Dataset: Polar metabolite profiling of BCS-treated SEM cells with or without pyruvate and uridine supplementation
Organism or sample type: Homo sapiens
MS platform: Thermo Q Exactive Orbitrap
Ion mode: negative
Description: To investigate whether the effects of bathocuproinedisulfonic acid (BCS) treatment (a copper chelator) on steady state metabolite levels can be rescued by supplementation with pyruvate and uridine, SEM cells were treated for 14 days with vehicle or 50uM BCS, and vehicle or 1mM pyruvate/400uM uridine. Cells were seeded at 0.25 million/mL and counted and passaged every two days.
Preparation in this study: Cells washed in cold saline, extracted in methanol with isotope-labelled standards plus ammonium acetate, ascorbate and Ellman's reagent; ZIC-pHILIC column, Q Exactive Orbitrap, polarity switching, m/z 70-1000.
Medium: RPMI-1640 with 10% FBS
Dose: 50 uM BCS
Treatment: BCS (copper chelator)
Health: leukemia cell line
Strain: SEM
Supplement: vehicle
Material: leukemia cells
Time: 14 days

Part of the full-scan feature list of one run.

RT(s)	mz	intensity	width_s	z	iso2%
367	173.009	8.0e6	22	1	1
367	111.009	4.2e6	25	-	-
367	99.009	4.1e6	21	1	-
367	137.104	2.5e6	18	-	-
367	85.029	2.2e6	27	1	-
367	145.014	1.7e6	25	1	-
370	233.030	4.7e6	34	-	-
370	555.021	3.2e6	45	-	-
370	537.008	1.9e6	30	1	-
379	89.024	7.6e6	10	-	-
379	336.020	2.0e6	74	1	11
381	394.965	1.8e8	3	1	8
381	257.981	4.4e7	3	1	12
381	306.985	1.8e7	3	1	9
381	790.942	9.6e6	6	1	21
381	138.986	5.8e6	6	1	-
381	364.990	5.0e6	66	-	-
381	229.986	4.0e6	3	1	9
381	350.976	1.7e6	3	1	-
382	142.999	2.6e6	18	-	-
384	362.993	3.2e7	68	1	-
384	275.013	2.9e7	69	-	-
384	335.017	1.3e7	106	-	-
384	245.015	3.1e6	70	-	-
385	89.024	7.6e6	12	-	-
389	276.016	3.8e6	69	1	-
394	726.996	6.5e6	42	1	-
398	351.012	2.7e6	79	-	-
403	790.942	1.5e6	6	1	23
410	394.965	6.6e7	3	1	10
410	306.985	5.2e6	3	1	10
410	257.981	3.1e6	3	1	17
426	142.999	1.8e6	29	-	-
430	89.024	1.7e6	60	-	-
430	116.072	1.4e6	6	-	-
430	119.035	1.4e6	9	-	-
432	364.991	1.3e8	9	1	8
432	128.035	2.5e7	10	1	1
432	321.001	3.6e6	7	1	9
432	157.025	3.2e6	9	1	4
432	165.996	2.5e6	9	1	4
432	146.046	2.1e6	9	1	-
432	113.035	1.8e6	6	1	19
433	394.965	3.2e7	3	1	-
433	257.981	6.9e6	3	1	8
433	362.993	1.8e6	3	1	-
433	275.013	1.5e6	5	1	-
433	123.999	1.4e6	10	1	-
433	122.085	1.4e6	7	-	-
435	274.000	6.1e6	7	1	10
435	116.072	1.9e6	6	1	-
435	230.010	1.9e6	7	1	10
436	390.036	1.9e6	10	-	-
438	391.033	7.9e6	10	1	3
438	383.047	7.0e6	7	1	3
438	191.020	2.9e7	12	1	1
438	129.019	1.9e7	13	1	1
438	333.019	6.4e6	9	1	-
438	289.029	2.8e6	9	1	5
439	242.028	1.5e6	9	1	-
441	181.992	1.8e6	28	-	-
444	114.056	6.4e6	13	1	1
445	394.965	1.6e7	3	1	10
445	257.981	1.6e6	3	1	15
445	306.985	1.5e6	3	1	9
447	261.061	3.9e6	16	1	2
447	167.005	2.2e6	42	-	-
451	105.019	1.9e6	15	1	-
454	180.067	1.9e6	12	1	-
456	190.094	2.6e6	12	-	-
459	91.022	2.0e6	53	1	-
465	257.981	4.1e6	3	1	9
465	219.175	2.0e6	59	-	-
471	394.965	4.2e7	3	1	8
471	257.981	5.7e6	3	1	17
471	306.985	4.1e6	3	1	10
471	364.991	3.2e6	3	-	-
480	94.980	3.0e6	53	-	-
480	130.014	2.4e6	24	1	-
482	99.009	2.2e6	14	-	-
484	363.038	3.2e6	15	1	-
484	364.991	2.4e6	3	1	9
484	381.048	2.1e6	11	1	-
485	394.965	5.4e7	3	1	8
485	257.981	1.0e7	3	1	10
485	306.985	4.3e6	3	1	12
485	152.989	2.3e6	6	-	-
485	111.009	1.6e6	50	-	-
485	138.986	1.5e6	6	-	-
486	103.004	8.8e6	8	-	-
491	335.042	2.3e7	8	1	2
491	334.047	6.1e6	8	-	-
491	355.052	5.3e6	14	1	-
491	96.970	3.2e6	11	-	-
492	163.025	7.7e7	12	1	1
492	103.004	1.9e7	10	1	-
492	337.058	4.3e6	8	1	-
492	306.986	1.8e6	3	-	-
495	165.040	2.1e7	10	1	2
496	307.048	2.2e7	9	1	-
